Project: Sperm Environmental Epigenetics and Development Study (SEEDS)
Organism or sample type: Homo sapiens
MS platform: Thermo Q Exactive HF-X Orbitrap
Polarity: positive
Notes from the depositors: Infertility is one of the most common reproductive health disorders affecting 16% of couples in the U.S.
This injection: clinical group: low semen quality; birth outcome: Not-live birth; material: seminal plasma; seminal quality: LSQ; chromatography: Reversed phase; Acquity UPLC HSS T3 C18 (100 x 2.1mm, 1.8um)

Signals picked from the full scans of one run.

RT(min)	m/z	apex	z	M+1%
11.32	169.1224	4.4e5	-	-
11.35	221.1513	8.6e5	-	-
11.35	113.0598	5.5e5	-	-
11.37	245.0785	1.7e7	-	-
11.37	134.1177	1.6e7	-	-
11.37	291.1954	1.4e7	1	19
11.37	239.1618	1.2e7	1	13
11.37	309.2060	1.2e7	1	17
11.37	149.0233	4.4e6	-	-
11.37	397.1899	4.0e6	-	-
11.37	223.0964	1.9e6	-	-
11.37	163.0391	1.9e6	-	-
11.37	181.0496	1.9e6	-	-
11.37	131.0857	1.8e6	-	-
11.37	217.1799	1.3e6	-	-
11.37	133.1013	7.0e5	-	-
11.37	119.0857	4.6e5	-	-
11.40	105.0700	9.0e5	-	-
11.40	161.0962	5.8e5	-	-
11.42	168.9804	1.5e7	-	-
11.42	182.0237	1.4e7	-	-
11.42	149.0157	7.9e5	-	-
11.45	120.9795	1.8e7	-	-
11.45	436.3059	2.6e6	-	-
11.48	141.0910	4.0e5	-	-
11.50	255.1566	6.3e6	-	-
11.50	434.2903	5.1e6	1	27
11.50	223.1305	3.6e6	-	-
11.50	215.1643	2.8e6	-	-
11.50	183.1381	8.0e5	-	-
11.50	165.1275	3.9e5	-	-
11.53	329.1724	1.7e6	-	-
11.53	195.1357	1.6e6	-	-
11.53	137.1327	9.9e5	-	-
11.55	132.9584	1.1e7	-	-
11.58	182.0237	1.4e7	-	-
11.58	197.0064	1.3e6	-	-
11.58	207.1356	7.5e5	-	-
11.61	134.1176	1.6e7	-	-
11.61	168.9804	1.5e7	-	-
11.61	181.0384	9.7e6	-	-
11.61	185.1538	5.2e5	-	-
11.61	225.1463	4.8e5	-	-
11.63	373.1986	4.8e6	1	23
11.63	333.2060	2.0e6	1	22
11.63	389.1636	4.9e5	-	-
11.63	118.9903	4.1e5	-	-
11.63	145.0496	3.7e5	-	-
11.66	315.1955	1.6e6	-	-
11.66	177.0184	9.0e5	-	-
11.69	331.1879	1.3e6	-	-
11.69	101.1074	6.7e5	-	-
11.71	163.9876	1.1e7	-	-
11.71	193.0385	2.4e6	-	-
11.71	149.0029	4.6e5	-	-
11.71	141.0774	3.7e5	-	-
11.71	145.0495	3.7e5	-	-
11.77	179.1068	3.7e6	-	-
11.77	223.0961	1.1e6	-	-
11.77	241.1409	8.7e5	-	-
11.77	221.1512	7.0e5	-	-
11.79	277.1410	1.3e6	-	-
11.79	139.0762	6.8e5	-	-
11.79	164.9893	5.4e5	-	-
11.82	267.1566	3.6e6	-	-
11.82	235.1305	2.3e6	-	-
11.82	227.1642	1.5e6	-	-
11.82	299.2005	1.2e6	-	-
11.87	303.2318	4.2e6	-	-
11.87	211.1305	1.8e6	-	-
11.87	149.1326	4.3e5	-	-
11.87	129.0911	3.3e5	-	-
11.89	243.1955	8.8e6	-	-
11.89	95.0856	6.3e6	-	-
11.89	193.1589	5.6e6	-	-
11.89	175.1483	5.4e6	-	-
11.89	312.1481	5.0e6	-	-
11.89	109.1013	4.9e6	-	-
11.89	329.1722	4.3e6	-	-
11.89	211.1693	4.2e6	-	-
11.89	268.1883	3.4e6	-	-
11.89	81.0700	1.9e6	-	-
11.89	116.9840	1.4e6	-	-
11.89	123.1170	1.3e6	-	-
11.89	119.0857	8.4e5	-	-
11.89	133.1013	8.1e5	-	-
11.89	93.0700	7.9e5	-	-
11.89	229.1799	7.5e5	-	-
11.89	248.0342	4.2e5	-	-
11.89	137.0963	4.0e5	-	-
11.89	141.0908	3.4e5	-	-
11.95	305.1723	5.8e5	-	-
11.97	289.1798	1.1e6	-	-
11.97	145.0497	3.5e5	-	-
12.00	375.2142	1.5e7	1	20
12.00	181.0385	1.0e7	-	-
12.00	450.3216	7.6e6	1	27
12.00	317.2111	6.6e6	1	24
12.00	335.2216	4.9e6	-	-
12.00	299.2005	4.1e6	-	-
12.00	373.1986	2.5e6	-	-
12.00	333.2060	1.8e6	-	-
12.00	315.1955	9.7e5	-	-
12.00	298.2013	5.7e5	-	-
12.02	149.0023	3.5e5	-	-
12.05	73.0649	7.7e6	1	5
12.05	247.1305	1.0e6	-	-
12.07	182.0237	1.5e7	-	-
12.07	309.2053	1.0e6	-	-
12.10	134.1177	1.7e7	-	-
12.10	448.3060	9.8e6	1	29
12.10	183.0806	8.2e6	-	-
12.10	423.2378	8.5e5	-	-
12.10	164.9895	4.0e5	-	-
12.10	186.9910	3.3e5	-	-
12.13	377.2299	1.2e7	-	-
12.13	301.2163	4.9e6	-	-
12.13	337.2373	4.7e6	-	-
12.13	319.2268	4.4e6	-	-
12.15	134.9966	7.0e6	-	-
12.15	484.3062	3.9e6	-	-
12.18	239.1253	1.5e6	-	-
12.18	116.9841	1.1e6	-	-
12.18	249.1461	5.2e5	-	-
12.20	91.0543	3.9e6	-	-
12.20	291.1955	3.9e6	-	-
12.20	273.1849	3.8e6	-	-
12.20	131.0857	2.6e6	-	-
12.20	207.1013	2.4e6	-	-
12.20	105.0700	2.0e6	-	-
12.20	237.1461	1.8e6	-	-
12.20	161.0962	1.7e6	-	-
12.20	193.1201	1.7e6	-	-
12.20	151.1119	1.7e6	-	-
12.20	119.0857	1.4e6	-	-
12.20	373.1986	1.2e6	-	-
12.20	94.0414	1.2e6	-	-
12.20	225.1111	9.6e5	-	-
12.20	411.1652	9.3e5	-	-
12.20	107.0492	9.1e5	-	-
12.20	167.1068	8.8e5	-	-
12.20	135.1170	8.7e5	-	-
12.20	171.1380	8.5e5	-	-
12.20	133.1013	8.3e5	-	-
12.20	109.0649	7.8e5	-	-
12.20	107.0857	7.7e5	-	-
12.20	121.0649	5.7e5	-	-
12.20	124.0394	3.3e5	-	-
12.23	209.1536	1.8e6	-	-
12.23	223.1668	1.3e6	-	-
12.23	183.1745	3.9e5	-	-
12.25	235.1304	1.5e6	-	-
12.25	427.2669	1.2e6	-	-
12.25	195.1381	8.1e5	-	-
12.28	482.2905	4.0e6	1	26
12.31	134.9966	7.5e6	-	-
12.31	255.1566	7.4e6	-	-
12.31	333.2060	3.2e6	-	-
12.31	116.9888	4.5e5	-	-
12.31	214.2530	4.5e5	-	-
12.33	331.1879	1.5e7	-	-
12.33	182.0237	1.5e7	-	-
12.33	173.0289	1.4e7	-	-
12.33	84.9598	8.6e6	-	-
12.33	309.2060	5.5e6	-	-
12.33	263.0561	3.1e6	-	-
12.33	405.2273	2.1e6	-	-
12.33	445.2200	2.1e6	-	-
12.33	387.2166	1.7e6	-	-
12.33	223.1305	1.3e6	-	-
12.33	147.1201	6.9e5	-	-
12.33	164.9909	4.3e5	-	-
12.33	264.0557	4.2e5	-	-
12.36	353.2315	1.2e6	-	-
12.38	98.9843	1.5e7	-	-
12.38	327.0081	1.2e7	-	-
12.38	329.0051	1.1e7	1	9
12.38	352.9841	8.7e6	-	-
12.38	251.0002	1.8e6	-	-
12.41	355.1879	9.3e6	1	23
12.41	277.2162	4.3e6	-	-
12.41	357.2036	4.2e6	-	-
12.41	315.1955	2.0e6	-	-
12.41	105.0700	1.5e6	-	-
12.41	94.0414	8.6e5	-	-
12.41	119.0857	8.1e5	-	-
12.41	205.1223	8.0e5	-	-
12.41	93.0700	7.4e5	-	-
12.41	320.1433	6.7e5	-	-
12.41	147.1170	6.2e5	-	-
12.41	335.1827	5.5e5	-	-
12.43	217.1224	8.1e5	-	-
12.45	70.9805	8.8e5	-	-
12.45	221.2300	5.5e5	-	-
12.48	303.2318	1.4e7	-	-
12.48	230.2479	5.2e6	-	-
12.48	263.1254	5.2e6	-	-
12.48	181.1224	2.7e6	-	-
12.48	116.9841	1.3e6	-	-
12.48	278.2196	6.6e5	-	-
12.50	299.1828	2.8e6	-	-
12.50	271.1879	1.3e6	-	-
12.50	277.0718	8.2e5	-	-
12.50	128.9798	3.4e5	-	-
12.53	134.9966	7.1e6	-	-
12.53	149.0086	7.2e5	-	-
12.53	383.2193	4.1e5	-	-
12.56	185.1537	3.3e5	-	-
12.58	357.2035	5.8e6	1	22
12.58	295.2267	5.8e6	1	20
12.58	317.2111	2.3e6	-	-
12.58	219.1380	2.1e6	-	-
12.58	335.2216	1.9e6	-	-
12.58	447.2354	1.2e6	-	-
12.58	407.2430	5.3e5	-	-
12.58	164.9886	4.4e5	-	-
12.61	237.1461	1.0e7	-	-
12.61	129.0304	7.8e6	-	-
12.61	215.1643	1.3e6	-	-
12.61	127.1119	1.1e6	-	-
12.61	223.1668	8.7e5	-	-
12.61	235.1304	5.6e5	-	-
12.61	294.9197	3.4e5	-	-
12.64	277.1799	5.6e6	-	-
12.64	244.2635	4.7e6	-	-
12.64	317.1723	4.1e6	-	-
12.64	161.0962	7.2e5	-	-
12.66	353.2297	1.5e7	1	20
12.66	331.2478	2.7e6	-	-
12.66	313.2372	1.8e6	-	-
12.69	144.9810	2.4e6	-	-
12.69	249.1460	2.2e6	-	-
12.69	151.0165	1.0e6	-	-
12.71	317.2111	1.1e7	-	-
12.71	335.2215	8.5e6	-	-
12.71	152.0087	1.0e6	-	-
12.74	141.0911	1.5e7	-	-
12.74	167.0703	7.6e6	-	-
12.74	253.1409	2.7e6	-	-
12.74	311.0801	2.0e6	-	-
12.74	149.0598	1.9e6	-	-
12.74	255.1566	1.3e6	-	-
12.74	143.1068	1.2e6	-	-
12.74	126.9816	5.9e5	-	-
12.74	187.1330	5.2e5	-	-
12.74	164.9909	4.5e5	-	-
12.76	317.1723	1.0e7	1	16
12.76	295.1904	1.0e7	-	-
12.76	355.1879	3.8e6	-	-
12.76	333.2060	2.4e6	-	-
12.79	209.1537	2.1e6	-	-
12.81	182.0237	1.6e7	-	-
12.81	389.2299	4.3e6	-	-
12.81	93.0547	1.9e6	-	-
12.81	103.9782	1.6e6	-	-
12.81	139.0700	5.1e5	-	-
12.84	163.9876	1.3e7	-	-
12.84	149.9976	5.6e6	-	-
12.84	244.2635	5.2e6	-	-
12.84	217.1224	6.0e5	-	-
12.84	233.0433	5.3e5	-	-
12.86	119.9870	7.6e5	-	-
12.86	133.0649	4.6e5	-	-
12.89	134.9965	6.6e6	-	-
12.92	215.1431	4.6e6	-	-
12.92	197.1537	4.4e5	-	-
12.97	351.2530	1.5e6	-	-
12.97	349.1985	1.4e6	-	-
12.97	405.2272	9.5e5	-	-
12.99	129.1275	2.5e6	-	-
12.99	281.1900	2.3e6	-	-
12.99	116.9840	1.5e6	-	-
12.99	357.2138	1.2e6	-	-
12.99	183.0243	5.2e5	-	-
13.02	405.1948	1.2e7	1	23
13.02	134.9966	6.3e6	-	-
13.02	420.1594	3.9e6	-	-
13.02	373.1687	3.7e6	-	-
13.02	379.1855	3.6e6	-	-
13.02	389.1409	3.5e6	-	-
13.02	391.1413	3.2e6	-	-
13.02	389.2298	3.1e6	-	-
13.02	89.2992	2.6e6	-	-
13.02	253.1410	2.2e6	-	-
13.02	423.1676	2.0e6	-	-
13.02	341.2299	1.4e6	-	-
13.02	391.2455	1.3e6	-	-
13.02	309.2035	1.0e6	-	-
13.02	219.0541	5.2e5	-	-
13.02	131.0857	3.9e5	-	-
13.02	318.9571	3.7e5	-	-
13.02	210.0185	3.4e5	-	-
13.02	129.0700	3.3e5	-	-
13.07	225.1470	5.8e5	-	-
13.10	275.1617	1.4e7	1	16
13.10	283.1880	5.5e6	-	-
13.10	111.1170	5.2e6	-	-
13.10	199.1694	5.0e6	-	-
13.10	251.1618	3.2e6	-	-
13.10	197.1174	2.3e6	-	-
13.10	243.1956	2.2e6	-	-
13.10	204.1090	1.6e6	-	-
13.10	217.1800	1.2e6	-	-
13.10	301.1323	1.2e6	-	-
13.10	193.1589	6.8e5	-	-
13.10	175.1483	5.8e5	-	-
13.10	187.9712	4.1e5	-	-
13.10	119.0858	3.9e5	-	-
13.10	137.0963	3.3e5	-	-
13.12	273.1097	1.1e7	-	-
13.12	253.1800	3.7e6	-	-
13.12	207.1357	1.5e6	-	-
13.12	185.1538	6.8e5	-	-
13.12	387.2147	3.4e5	-	-
13.15	291.2319	5.0e6	-	-
13.15	407.2107	4.2e6	-	-
13.15	149.0233	3.6e6	-	-
13.15	351.2531	2.6e6	-	-
13.15	273.2213	2.5e6	-	-
13.15	422.1752	1.8e6	-	-
13.15	163.0391	1.8e6	-	-
13.15	181.0496	1.6e6	-	-
13.15	159.1170	1.5e6	-	-
13.15	381.2013	1.1e6	-	-
13.15	305.1723	5.7e5	-	-
13.17	277.1772	8.6e5	-	-
13.17	90.0551	5.8e5	-	-
13.20	83.0604	7.5e6	-	-
13.20	134.9966	6.1e6	-	-
13.25	355.1880	2.6e6	-	-
13.25	316.2847	2.3e6	-	-
13.25	233.1512	4.5e5	-	-
13.25	211.1694	3.6e5	-	-
13.28	296.2197	4.7e6	-	-
13.28	228.1959	2.8e6	-	-
13.28	221.1512	9.4e5	-	-
13.28	181.1588	4.4e5	-	-
13.28	202.0469	3.8e5	-	-
13.30	353.2298	1.4e7	-	-
13.30	295.2268	2.9e6	-	-
13.30	256.2271	2.5e6	-	-
13.30	197.1538	4.5e5	-	-
13.33	209.1537	2.1e6	-	-
13.36	311.2192	7.1e6	1	17
13.38	141.0909	3.4e5	-	-
13.41	249.1826	1.1e7	-	-
13.41	198.1854	1.5e6	-	-
13.41	135.1170	1.4e6	-	-
13.41	251.1981	1.1e6	-	-
13.43	357.2037	2.8e6	-	-
13.43	243.1356	9.9e5	-	-
13.43	265.1773	8.7e5	-	-
13.43	148.0023	3.7e5	-	-
13.46	182.0237	1.6e7	-	-
13.46	132.9584	1.1e7	-	-
13.46	269.1723	1.8e6	-	-
13.49	239.1275	1.1e6	-	-
13.51	347.1253	4.1e6	-	-
13.51	136.0045	3.1e6	-	-
13.51	258.2792	9.8e5	-	-
13.51	235.1667	5.4e5	-	-
13.51	168.0306	4.1e5	-	-
13.54	249.1825	1.0e7	-	-
13.54	135.1170	1.7e6	-	-
13.56	221.1173	4.4e6	-	-
13.56	383.2193	3.2e6	-	-
13.56	161.0963	1.9e6	-	-
13.59	241.1774	6.1e6	-	-
13.59	272.2948	3.2e6	-	-
13.59	209.1537	2.0e6	-	-
13.59	180.0284	9.7e5	-	-
13.62	132.9584	1.1e7	1	2
13.62	134.9966	6.1e6	-	-
13.62	331.1879	1.8e6	-	-
13.62	274.0166	4.4e5	-	-
13.64	139.0699	7.1e5	-	-
13.64	166.9809	4.4e5	-	-
13.67	223.1667	4.8e5	-	-
13.74	319.2269	2.6e6	-	-
13.74	272.2948	2.4e6	-	-
13.74	100.0839	9.6e5	-	-
13.74	332.3312	8.9e5	-	-
13.77	331.1880	9.4e6	-	-
13.77	267.1929	7.7e5	-	-
13.77	227.2007	4.9e5	-	-
13.77	116.9885	3.4e5	-	-
13.80	277.1799	1.7e7	-	-
13.80	299.1618	9.9e6	-	-
13.80	161.0963	2.4e6	-	-
13.80	316.2847	2.3e6	-	-
13.82	289.1773	1.4e6	-	-
13.82	249.1853	1.3e6	-	-
13.85	257.1511	3.8e6	-	-
13.85	172.9790	2.1e6	-	-
13.85	295.2270	6.4e5	-	-
13.85	166.9807	4.6e5	-	-
13.85	101.0084	4.5e5	-	-
13.85	179.1055	4.1e5	-	-
13.87	253.2137	2.1e6	-	-
13.87	221.1512	1.5e6	-	-
